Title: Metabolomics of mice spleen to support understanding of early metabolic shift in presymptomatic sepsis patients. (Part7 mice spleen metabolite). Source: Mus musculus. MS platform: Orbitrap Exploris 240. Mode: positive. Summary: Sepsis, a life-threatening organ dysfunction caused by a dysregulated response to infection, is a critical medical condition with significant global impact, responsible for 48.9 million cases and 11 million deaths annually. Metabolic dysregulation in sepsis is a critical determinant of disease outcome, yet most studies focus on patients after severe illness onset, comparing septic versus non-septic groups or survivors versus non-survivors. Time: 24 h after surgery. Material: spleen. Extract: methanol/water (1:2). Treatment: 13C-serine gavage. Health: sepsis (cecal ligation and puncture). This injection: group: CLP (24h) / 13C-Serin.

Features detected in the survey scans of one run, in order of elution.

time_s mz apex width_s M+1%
266 656.225 5.2e5 3 53
266 586.872 4.5e5 3 111
266 641.720 3.4e5 3 95
266 279.677 3.3e5 3 -
266 394.250 3.3e5 3 -
266 629.791 3.1e5 3 -
267 219.098 1.4e6 3 -
267 233.113 1.2e6 3 -
267 465.280 3.5e5 3 -
268 345.224 1.8e6 3 16
268 276.119 7.4e5 3 -
268 655.331 4.6e5 3 -
268 290.182 2.8e6 3 15
268 204.087 1.7e6 3 -
268 236.113 1.2e6 3 -
268 186.076 7.0e5 3 -
268 258.108 4.7e5 3 -
268 222.656 4.3e5 3 -
268 331.209 4.2e5 3 -
269 389.240 6.1e5 2 19
270 404.250 1.0e6 3 -
270 260.197 7.3e5 3 -
270 186.124 3.7e5 3 -
270 337.714 3.5e5 3 -
271 213.123 2.0e6 18 13
271 613.159 1.7e6 3 -
271 225.130 1.6e6 3 -
271 356.193 1.3e6 2 -
271 331.234 9.0e5 3 -
271 274.187 7.5e5 5 -
271 667.078 3.3e5 2 -
271 445.255 2.8e5 3 -
271 249.108 1.4e6 3 -
271 478.604 1.0e6 2 85
271 289.151 5.3e5 3 -
272 282.120 2.6e6 3 -
272 213.134 7.8e5 3 -
272 649.084 5.1e5 4 -
272 649.168 4.2e5 3 -
272 649.001 4.2e5 5 -
272 708.092 3.6e5 3 -
272 648.917 3.4e5 3 114
273 458.236 1.9e6 4 22
273 375.224 1.2e6 3 -
273 389.240 5.3e5 3 -
273 659.755 4.0e5 4 -
273 247.129 2.9e6 3 -
273 288.155 1.7e6 6 12
273 659.839 4.6e5 4 -
273 659.672 4.3e5 3 -
274 468.600 2.7e6 2 76
274 208.653 1.3e6 3 -
274 290.171 9.8e5 3 -
274 416.298 7.7e5 3 -
274 244.129 6.1e5 3 -
274 200.139 6.0e5 2 -
274 245.113 4.8e5 3 -
274 252.965 3.9e5 3 -
274 319.162 3.5e5 3 -
274 675.216 3.4e5 3 -
274 627.819 2.9e5 2 -
275 702.397 4.4e5 3 -
275 627.735 2.9e5 3 -
275 408.189 3.1e6 3 38
275 310.140 1.9e6 3 18
275 229.118 1.8e6 3 8
275 297.108 1.4e6 3 -
275 290.135 1.3e6 3 -
275 143.081 1.1e6 3 -
275 407.685 8.7e5 3 -
275 272.124 7.4e5 3 -
275 347.229 7.3e5 2 -
275 307.169 5.0e5 3 -
275 392.221 4.1e5 2 -
275 115.087 4.0e5 3 -
275 684.709 3.1e5 3 -
275 282.142 3.1e5 3 -
275 508.298 3.0e5 2 -
276 283.129 2.0e6 3 16
276 197.090 1.1e6 3 -
276 249.108 6.8e5 3 -
276 374.240 6.5e5 2 -
276 346.172 5.6e5 3 -
276 284.122 4.7e5 3 -
276 215.139 4.1e5 3 -
276 544.284 3.0e5 3 -
276 407.250 2.7e5 2 -
277 245.077 2.5e6 3 -
277 340.198 1.0e6 4 -
277 388.255 8.2e5 3 -
277 461.272 6.1e5 3 -
277 540.986 5.0e5 3 76
277 468.220 4.6e5 3 -
277 255.131 4.1e5 3 -
277 345.002 3.3e5 3 -
277 112.051 1.4e6 3 -
277 338.075 1.3e6 3 -
277 150.058 9.5e5 3 -
277 241.079 5.0e5 2 -
277 402.246 3.1e5 3 -
